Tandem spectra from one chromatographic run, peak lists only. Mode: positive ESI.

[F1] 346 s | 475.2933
DOMINANT (33-100%): 363.1620; 307.0977; 251.0323
INTERMEDIATE (8-33%): 364.1659; 308.1024; 252.0344
MINOR (0-8%): 311.2786; 223.0540

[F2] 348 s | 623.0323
DOMINANT (33-100%): 623.0317; 540.0038; 477.9852
INTERMEDIATE (8-33%): 558.0139; 541.0073; 475.9896; 455.9827; 415.9665; 413.9711; 393.9637; 351.9512; 331.9440
MINOR (0-8%): 457.9793; 289.9304

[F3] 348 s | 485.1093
DOMINANT (33-100%): 485.1067

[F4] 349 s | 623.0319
DOMINANT (33-100%): 623.0312; 540.0037; 477.9857
INTERMEDIATE (8-33%): 558.0156; 541.0060; 475.9896; 455.9828; 415.9664; 413.9713; 393.9645; 351.9514; 331.9445
MINOR (0-8%): 457.9793; 289.9315

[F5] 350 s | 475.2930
DOMINANT (33-100%): 363.1631; 307.0979; 251.0324
INTERMEDIATE (8-33%): 364.1670; 308.1016; 252.0346
MINOR (0-8%): 420.2271; 269.0432

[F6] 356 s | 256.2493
DOMINANT (33-100%): 256.2496
INTERMEDIATE (8-33%): 102.0616; 88.0459
MINOR (0-8%): 172.1509; 130.0988; 116.0831; 95.0549; 74.0294

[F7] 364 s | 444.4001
DOMINANT (33-100%): 311.2844
INTERMEDIATE (8-33%): 444.3979; 312.2872
MINOR (0-8%): 325.3035; 313.2860

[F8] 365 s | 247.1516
DOMINANT (33-100%): 124.0608; 120.0553
INTERMEDIATE (8-33%): 172.0910; 165.0923; 154.0507; 148.0638; 125.0631; 107.0325; 103.0253
MINOR (0-8%): 121.0543; 98.0298; 83.0291

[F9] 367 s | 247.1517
DOMINANT (33-100%): 154.0518; 124.0608
INTERMEDIATE (8-33%): 148.0631; 125.0632; 120.0546; 107.0326; 98.0303
MINOR (0-8%): 245.1149; 172.0915; 165.0900; 155.0567

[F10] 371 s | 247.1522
DOMINANT (33-100%): 124.0616
INTERMEDIATE (8-33%): 154.0508; 148.0648; 120.0552; 107.0324; 98.0310
MINOR (0-8%): 174.0668; 172.0945; 165.0903; 153.0434; 125.0605

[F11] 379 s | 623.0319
DOMINANT (33-100%): 623.0312; 540.0041; 477.9853
INTERMEDIATE (8-33%): 558.0142; 541.0054; 475.9886; 455.9828; 415.9666; 413.9718; 393.9627; 351.9519; 331.9435
MINOR (0-8%): 457.9793; 289.9307

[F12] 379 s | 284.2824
DOMINANT (33-100%): 284.2818
INTERMEDIATE (8-33%): 102.0637
MINOR (0-8%): 200.1823; 158.1317; 130.0990; 121.0752; 116.0801; 114.0651; 111.0884; 109.0733; 88.0447; 83.0547; 74.0270

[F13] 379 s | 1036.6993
DOMINANT (33-100%): 1036.6960; 685.4516; 455.2826
INTERMEDIATE (8-33%): 1018.6888; 923.6142; 709.5112; 699.4698; 686.4537; 582.4098; 483.3413; 370.2520; 352.2390; 342.1941; 227.1585

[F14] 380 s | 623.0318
DOMINANT (33-100%): 623.0319; 558.0151; 540.0040; 477.9857
INTERMEDIATE (8-33%): 541.0054; 475.9895; 455.9829; 415.9662; 413.9710; 393.9638; 351.9518; 331.9442
MINOR (0-8%): 457.9787; 289.9313

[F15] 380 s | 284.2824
DOMINANT (33-100%): 284.2823
INTERMEDIATE (8-33%): 102.0641; 88.0452; 83.0542
MINOR (0-8%): 130.0978; 116.0811; 93.0393

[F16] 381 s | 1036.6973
DOMINANT (33-100%): 1036.6993; 685.4515; 455.2839
INTERMEDIATE (8-33%): 923.6103; 699.4670; 686.4534; 596.4257; 582.4108; 483.3364; 465.3265; 370.2518; 352.2401; 342.1938; 227.1611

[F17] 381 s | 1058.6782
DOMINANT (33-100%): 1058.6796
MINOR (0-8%): 828.4973; 707.4371

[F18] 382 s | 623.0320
DOMINANT (33-100%): 623.0313; 558.0146; 540.0038; 477.9852
INTERMEDIATE (8-33%): 541.0051; 475.9890; 455.9830; 415.9677; 413.9706; 393.9635; 351.9512; 331.9441; 289.9310
MINOR (0-8%): 457.9791

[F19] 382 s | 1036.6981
DOMINANT (33-100%): 1036.6918; 686.4542; 685.4503; 455.2825; 342.1941
INTERMEDIATE (8-33%): 923.6107; 699.4648; 596.4221; 483.3407; 465.3274; 352.2390; 229.1019; 227.1589; 199.1622

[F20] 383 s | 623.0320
DOMINANT (33-100%): 623.0321; 540.0037; 477.9857
INTERMEDIATE (8-33%): 558.0149; 541.0084; 475.9891; 455.9827; 415.9669; 413.9726; 393.9639; 351.9515; 331.9443
MINOR (0-8%): 457.9789; 289.9320

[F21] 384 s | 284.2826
DOMINANT (33-100%): 284.2824
INTERMEDIATE (8-33%): 102.0629; 88.0458
MINOR (0-8%): 93.0383; 83.0566; 69.0355

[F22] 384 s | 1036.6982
DOMINANT (33-100%): 1036.6959; 685.4499; 455.2799; 227.1589
INTERMEDIATE (8-33%): 923.6138; 709.5115; 686.4547; 596.4256; 582.4117; 483.3383; 465.3269; 456.2851; 370.2491; 342.1926

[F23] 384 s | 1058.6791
DOMINANT (33-100%): 1058.6779

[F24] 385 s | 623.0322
DOMINANT (33-100%): 623.0315; 540.0034; 477.9857
INTERMEDIATE (8-33%): 558.0153; 541.0067; 475.9902; 455.9828; 415.9667; 413.9707; 393.9636; 351.9512; 331.9437
MINOR (0-8%): 457.9756; 289.9299

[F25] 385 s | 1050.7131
DOMINANT (33-100%): 1050.7108; 700.4686; 699.4662; 455.2811
INTERMEDIATE (8-33%): 937.6270; 596.4264; 568.3685; 483.3378; 465.3302; 456.2821; 370.2513; 352.2388; 342.1948; 227.1589

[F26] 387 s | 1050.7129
DOMINANT (33-100%): 1050.7126; 700.4695; 699.4657; 596.4254; 483.3394; 455.2820; 342.1935; 227.1588
INTERMEDIATE (8-33%): 937.6285; 568.3676; 465.3282; 370.2523; 352.2395; 86.0661

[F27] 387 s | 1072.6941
DOMINANT (33-100%): 1072.6948
MINOR (0-8%): 721.4507

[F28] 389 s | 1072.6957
DOMINANT (33-100%): 1072.6953
MINOR (0-8%): 960.6075; 828.5202; 721.4490

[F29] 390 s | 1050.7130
DOMINANT (33-100%): 1050.7124; 700.4711; 699.4658; 596.4258; 483.3393; 455.2832; 342.1925; 227.1595
INTERMEDIATE (8-33%): 568.3677; 465.3294; 370.2508; 352.2399; 199.1629; 86.0653

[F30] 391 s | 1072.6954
DOMINANT (33-100%): 1072.6960
MINOR (0-8%): 523.4663; 299.2449

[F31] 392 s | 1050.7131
DOMINANT (33-100%): 1050.7145; 700.4684; 699.4656; 685.4484; 483.3431; 455.2831; 342.1941; 227.1586
INTERMEDIATE (8-33%): 596.4244; 568.3660; 465.3272; 352.2395; 229.1006; 199.1617

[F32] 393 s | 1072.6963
DOMINANT (33-100%): 1072.6913

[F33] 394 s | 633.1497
DOMINANT (33-100%): 633.1495
INTERMEDIATE (8-33%): 361.0171; 357.0591; 356.0618; 355.0597; 301.0503; 299.0512; 284.9976; 223.0471
MINOR (0-8%): 300.0533; 286.9958; 285.9978; 225.0286; 73.0147

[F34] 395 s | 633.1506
DOMINANT (33-100%): 633.1504
INTERMEDIATE (8-33%): 357.0607; 356.0634; 355.0610; 301.0490; 300.0489; 299.0515; 286.9982; 284.9963; 225.0282; 223.0491
MINOR (0-8%): 361.0181; 358.0611; 285.9978

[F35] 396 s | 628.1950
DOMINANT (33-100%): 359.0213; 357.0599; 356.0617; 355.0610; 299.0500; 284.9987; 225.0268; 223.0475
INTERMEDIATE (8-33%): 625.0366; 371.0901; 360.0190; 300.0501; 286.0000; 281.0392

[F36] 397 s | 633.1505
DOMINANT (33-100%): 633.1508; 357.0597
INTERMEDIATE (8-33%): 356.0616; 355.0617; 301.0472; 299.0538; 286.9934; 285.9974; 284.9988; 225.0337; 223.0463; 167.0345
MINOR (0-8%): 361.0246; 300.0474

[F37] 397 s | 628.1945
DOMINANT (33-100%): 356.0594; 355.0617; 299.0507; 284.9969; 225.0267; 223.0474
INTERMEDIATE (8-33%): 625.0355; 371.0937; 359.0179; 357.0566; 300.0525; 281.0408; 266.9830; 224.0477

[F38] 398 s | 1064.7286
DOMINANT (33-100%): 1064.7280; 700.4680; 699.4649; 497.3579; 455.2819
INTERMEDIATE (8-33%): 951.6486; 685.4504; 610.4431; 568.3727; 366.2590; 342.1934; 229.1021; 227.1588; 86.0660

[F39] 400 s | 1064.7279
DOMINANT (33-100%): 1064.7288; 700.4634; 699.4653; 685.4501; 610.4421; 497.3523; 455.2809; 342.1931; 227.1587
INTERMEDIATE (8-33%): 456.2869; 384.2655; 366.2578; 360.2049; 199.1611

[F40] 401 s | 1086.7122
DOMINANT (33-100%): 1086.7089

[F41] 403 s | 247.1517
DOMINANT (33-100%): 124.0614
INTERMEDIATE (8-33%): 154.0510; 148.0635; 120.0550; 107.0324; 98.0313
MINOR (0-8%): 172.0900; 165.0916; 131.0248; 125.0618; 83.0298; 70.0317

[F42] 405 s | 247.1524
DOMINANT (33-100%): 124.0613
INTERMEDIATE (8-33%): 154.0508; 148.0639; 120.0537
MINOR (0-8%): 165.0928; 125.0634; 107.0336; 98.0325

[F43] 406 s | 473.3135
DOMINANT (33-100%): 361.1829; 305.1187; 249.0527
INTERMEDIATE (8-33%): 417.2480; 362.1853; 307.0949; 306.1238
MINOR (0-8%): 471.3249; 470.3145; 418.2533; 363.1609; 251.0350; 250.0542; 227.1778

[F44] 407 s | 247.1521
DOMINANT (33-100%): 124.0614
INTERMEDIATE (8-33%): 154.0517; 148.0626; 120.0545
MINOR (0-8%): 165.0901; 125.0618; 107.0326; 103.0303; 98.0309

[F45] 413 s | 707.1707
DOMINANT (33-100%): 707.1695
INTERMEDIATE (8-33%): 537.4836; 373.0868; 361.0178; 359.0177; 357.0605; 356.0645; 355.0611; 299.0513; 286.9944; 223.0453
MINOR (0-8%): 360.0213; 284.9970; 225.0271

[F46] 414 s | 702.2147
DOMINANT (33-100%): 359.0188; 356.0625; 355.0608; 299.0493; 284.9976; 223.0463
INTERMEDIATE (8-33%): 429.0844; 371.0940; 361.0222; 360.0211; 357.0591; 300.0511; 225.0269; 167.0323

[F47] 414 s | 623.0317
DOMINANT (33-100%): 623.0317; 558.0145; 540.0034; 477.9857
INTERMEDIATE (8-33%): 541.0057; 475.9901; 455.9820; 415.9670; 413.9715; 393.9636; 351.9510; 331.9438
MINOR (0-8%): 457.9785; 289.9314

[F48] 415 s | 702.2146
DOMINANT (33-100%): 359.0198; 356.0620; 355.0614; 299.0502; 284.9977; 223.0465
INTERMEDIATE (8-33%): 430.0826; 429.0821; 371.0939; 360.0219; 357.0587; 300.0517; 281.0376; 225.0279

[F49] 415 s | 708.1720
DOMINANT (33-100%): 708.1719
INTERMEDIATE (8-33%): 361.0167; 358.0598; 357.0580
MINOR (0-8%): 537.4857; 362.0212; 360.0207; 359.0521; 356.0645; 355.0603; 301.0508; 300.0497; 299.0473; 286.9996

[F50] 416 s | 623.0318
DOMINANT (33-100%): 623.0314; 540.0040; 477.9850
INTERMEDIATE (8-33%): 558.0148; 541.0074; 475.9890; 455.9829; 415.9661; 413.9702; 393.9635; 351.9512; 331.9438
MINOR (0-8%): 457.9794; 289.9312

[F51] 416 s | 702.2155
DOMINANT (33-100%): 359.0204; 356.0620; 355.0611; 299.0508; 223.0470
INTERMEDIATE (8-33%): 429.0822; 371.0930; 360.0196; 357.0602; 300.0548; 284.9956; 281.0331; 266.9860; 225.0277

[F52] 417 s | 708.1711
DOMINANT (33-100%): 708.1718
INTERMEDIATE (8-33%): 537.4894; 358.0593; 357.0580; 301.0470
MINOR (0-8%): 538.4835; 373.0918; 359.0190; 356.0625; 355.0623; 300.0535; 299.0492; 225.0443; 223.0486

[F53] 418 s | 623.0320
DOMINANT (33-100%): 623.0315; 558.0151; 540.0041; 477.9856
INTERMEDIATE (8-33%): 541.0068; 475.9895; 455.9825; 415.9660; 413.9713; 393.9637; 351.9515; 331.9444
MINOR (0-8%): 457.9785; 289.9319

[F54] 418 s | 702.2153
DOMINANT (33-100%): 359.0178; 355.0610; 299.0482; 223.0462
INTERMEDIATE (8-33%): 429.0814; 372.0933; 371.0954; 357.0589; 356.0640; 300.0505; 285.9915; 284.9981; 225.0271; 194.9836

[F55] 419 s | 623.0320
DOMINANT (33-100%): 623.0317; 558.0154; 540.0040; 477.9857
INTERMEDIATE (8-33%): 541.0072; 475.9901; 455.9828; 415.9670; 413.9714; 393.9636; 351.9512; 331.9439
MINOR (0-8%): 457.9808; 289.9313

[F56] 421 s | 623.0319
DOMINANT (33-100%): 623.0312; 540.0040; 477.9855
INTERMEDIATE (8-33%): 558.0146; 541.0056; 475.9891; 455.9829; 415.9665; 413.9702; 393.9639; 351.9517; 331.9440
MINOR (0-8%): 457.9799; 289.9315

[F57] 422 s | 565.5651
DOMINANT (33-100%): 310.2992; 282.2667
INTERMEDIATE (8-33%): 327.3282; 311.3022; 309.3156; 299.2959; 283.2689; 281.2843
MINOR (0-8%): 565.5681; 328.3306; 312.3094; 300.2951; 284.2844; 190.8816

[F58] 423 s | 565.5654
DOMINANT (33-100%): 310.2994; 282.2670
INTERMEDIATE (8-33%): 327.3271; 311.3024; 309.3169; 299.2958; 283.2724; 281.2818
MINOR (0-8%): 565.5620; 312.3084

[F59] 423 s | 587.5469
DOMINANT (33-100%): 587.5491
INTERMEDIATE (8-33%): 558.0146
MINOR (0-8%): 586.0467; 585.4226; 475.9864; 441.2953; 437.1815; 289.9889; 120.0533

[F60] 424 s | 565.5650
DOMINANT (33-100%): 310.3002; 282.2674
INTERMEDIATE (8-33%): 327.3273; 311.3025; 309.3152; 299.2943; 283.2691; 281.2823
MINOR (0-8%): 565.5690; 328.3308; 312.3116; 300.2972; 284.2791

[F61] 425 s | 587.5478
DOMINANT (33-100%): 587.5457
INTERMEDIATE (8-33%): 558.0178
MINOR (0-8%): 585.4316; 475.9949; 455.9781; 438.1928; 437.1877; 183.1308

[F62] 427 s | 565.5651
DOMINANT (33-100%): 310.3005; 282.2676
INTERMEDIATE (8-33%): 327.3258; 311.3026; 309.3162; 299.2940; 283.2704; 281.2831
MINOR (0-8%): 328.3246; 300.2992; 284.2756

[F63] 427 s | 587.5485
DOMINANT (33-100%): 587.5480
INTERMEDIATE (8-33%): 558.0152
MINOR (0-8%): 585.4340; 584.2650; 475.9935; 455.9800; 437.1777; 391.9640; 283.2522; 49.0794

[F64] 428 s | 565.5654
DOMINANT (33-100%): 310.3005; 282.2665
INTERMEDIATE (8-33%): 327.3268; 311.3034; 309.3153; 299.2946; 283.2703; 281.2817
MINOR (0-8%): 565.5642; 328.3311; 300.2975; 284.2746

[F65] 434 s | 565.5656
DOMINANT (33-100%): 310.2996; 282.2670
INTERMEDIATE (8-33%): 327.3261; 311.3022; 309.3155; 299.2943; 283.2698; 281.2823
MINOR (0-8%): 565.5590; 328.3311; 312.3085; 300.2980; 284.2754

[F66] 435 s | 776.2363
DOMINANT (33-100%): 371.0925; 359.0213; 355.0615; 299.0507
INTERMEDIATE (8-33%): 429.0826; 373.0854; 372.0940; 360.0217; 357.0566; 356.0611; 341.0118; 284.9981; 225.0268; 223.0472

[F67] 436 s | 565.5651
DOMINANT (33-100%): 310.2996; 282.2669
INTERMEDIATE (8-33%): 327.3258; 311.3031; 309.3152; 299.2930; 283.2698; 281.2818
MINOR (0-8%): 565.5649; 328.3306; 312.3049

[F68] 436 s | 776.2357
DOMINANT (33-100%): 359.0201; 356.0604; 355.0619; 299.0503
INTERMEDIATE (8-33%): 429.0836; 371.0929; 360.0200; 357.0593; 341.0086; 300.0509; 284.9984; 281.0382; 225.0275; 223.0478

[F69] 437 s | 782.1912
DOMINANT (33-100%): 782.1923; 357.0601
INTERMEDIATE (8-33%): 362.0196; 361.0162; 360.0213; 359.0585; 358.0598; 356.0609; 355.0599; 301.0485; 300.0539; 299.0493; 284.9986; 223.0476

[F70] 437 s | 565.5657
DOMINANT (33-100%): 310.2997; 282.2665
INTERMEDIATE (8-33%): 327.3264; 311.3035; 309.3141; 299.2930; 283.2708; 281.2824
MINOR (0-8%): 565.5641; 328.3291; 300.2967

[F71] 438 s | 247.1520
DOMINANT (33-100%): 148.0643; 124.0609
INTERMEDIATE (8-33%): 165.0927; 120.0550
MINOR (0-8%): 154.0511; 125.0644; 125.0460; 107.0309; 98.0311

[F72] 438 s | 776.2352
DOMINANT (33-100%): 359.0190; 356.0630; 355.0601; 299.0502; 284.9969; 223.0467
INTERMEDIATE (8-33%): 429.0826; 371.0927; 360.0202; 357.0601; 341.0101; 300.0494; 225.0290; 167.0336

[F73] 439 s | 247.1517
DOMINANT (33-100%): 124.0612
INTERMEDIATE (8-33%): 154.0509; 148.0641; 125.0635; 120.0543
MINOR (0-8%): 107.0322; 103.0245

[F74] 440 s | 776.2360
DOMINANT (33-100%): 359.0211; 355.0615; 299.0503; 223.0480
INTERMEDIATE (8-33%): 429.0817; 371.0931; 360.0204; 357.0565; 356.0650; 341.0086; 301.0488; 300.0521; 284.9994; 281.0388

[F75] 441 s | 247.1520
DOMINANT (33-100%): 124.0613
INTERMEDIATE (8-33%): 154.0498; 148.0630; 107.0329
MINOR (0-8%): 165.0927; 125.0659; 120.0548; 98.0306

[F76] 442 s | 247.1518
DOMINANT (33-100%): 124.0608
INTERMEDIATE (8-33%): 154.0507; 148.0626; 120.0542; 107.0334; 98.0314
MINOR (0-8%): 165.0910; 125.0659; 70.0312

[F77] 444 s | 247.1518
DOMINANT (33-100%): 148.0630; 124.0613
INTERMEDIATE (8-33%): 165.0919; 154.0515; 120.0547; 107.0328
MINOR (0-8%): 125.0639; 98.0308; 83.0287

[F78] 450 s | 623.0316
DOMINANT (33-100%): 623.0313; 540.0040; 477.9847
INTERMEDIATE (8-33%): 558.0154; 475.9896; 455.9840; 415.9660; 413.9712; 393.9635; 331.9443
MINOR (0-8%): 541.0077; 457.9791; 351.9513; 289.9317

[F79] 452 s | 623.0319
DOMINANT (33-100%): 623.0318; 540.0040; 477.9855
INTERMEDIATE (8-33%): 558.0150; 541.0054; 475.9894; 455.9831; 415.9677; 413.9706; 393.9640; 351.9521; 331.9449
MINOR (0-8%): 457.9797; 289.9322

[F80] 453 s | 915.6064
DOMINANT (33-100%): 915.6060
MINOR (0-8%): 674.3842; 673.3833; 645.3492; 552.5058; 300.2524; 299.2499

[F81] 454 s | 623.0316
DOMINANT (33-100%): 623.0317; 540.0038; 477.9860
INTERMEDIATE (8-33%): 558.0151; 541.0063; 475.9896; 455.9828; 415.9662; 413.9711; 393.9644; 331.9437
MINOR (0-8%): 457.9794; 351.9526; 289.9298

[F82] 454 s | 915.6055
DOMINANT (33-100%): 915.6057
INTERMEDIATE (8-33%): 645.3476
MINOR (0-8%): 857.2078; 646.3447

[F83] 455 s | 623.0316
DOMINANT (33-100%): 623.0319; 540.0035; 477.9854
INTERMEDIATE (8-33%): 558.0154; 541.0061; 475.9893; 455.9830; 415.9665; 413.9705; 393.9631; 351.9501; 331.9448
MINOR (0-8%): 457.9784; 289.9306

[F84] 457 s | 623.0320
DOMINANT (33-100%): 623.0320; 558.0145; 540.0037; 477.9857
INTERMEDIATE (8-33%): 541.0065; 475.9893; 455.9831; 415.9661; 413.9705; 393.9634; 351.9510; 331.9450
MINOR (0-8%): 457.9800; 289.9318

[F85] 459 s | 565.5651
DOMINANT (33-100%): 310.2998; 282.2670
INTERMEDIATE (8-33%): 327.3261; 311.3022; 309.3189; 299.2943; 283.2691; 281.2808
MINOR (0-8%): 551.5016; 327.2817; 312.3047; 300.2928; 299.2447; 284.2842

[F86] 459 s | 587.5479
DOMINANT (33-100%): 587.5461
INTERMEDIATE (8-33%): 558.0168
MINOR (0-8%): 585.4472; 393.9562; 310.3007

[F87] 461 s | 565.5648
DOMINANT (33-100%): 310.2990; 282.2672
INTERMEDIATE (8-33%): 327.3279; 311.3019; 309.3162; 299.2948; 284.2795; 283.2699; 281.2810
MINOR (0-8%): 341.2901; 328.3243; 327.2837; 312.3168; 267.2518

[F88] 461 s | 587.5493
DOMINANT (33-100%): 587.5463
INTERMEDIATE (8-33%): 558.0176
MINOR (0-8%): 584.2798; 437.1906; 325.1400

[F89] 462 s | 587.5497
DOMINANT (33-100%): 587.5497
INTERMEDIATE (8-33%): 558.0172
MINOR (0-8%): 476.0022; 437.1782; 393.9631; 80.9167

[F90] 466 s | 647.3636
DOMINANT (33-100%): 647.3649
MINOR (0-8%): 644.6172; 592.4091; 441.2823; 347.1675; 291.1008; 147.0961

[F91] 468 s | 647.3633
DOMINANT (33-100%): 647.3650
MINOR (0-8%): 644.4002; 608.4188; 442.2860; 441.2842; 385.2246; 347.1665

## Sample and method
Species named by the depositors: Skin microbe isolates
Instrument: impact HD
Medium: TSB
Setting: human skin isolate
Material: culture extract of skin isolate
Extract: SPE HLB, 100% MeOH elution
Data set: Human Skin Microbiome Isolates
Tags: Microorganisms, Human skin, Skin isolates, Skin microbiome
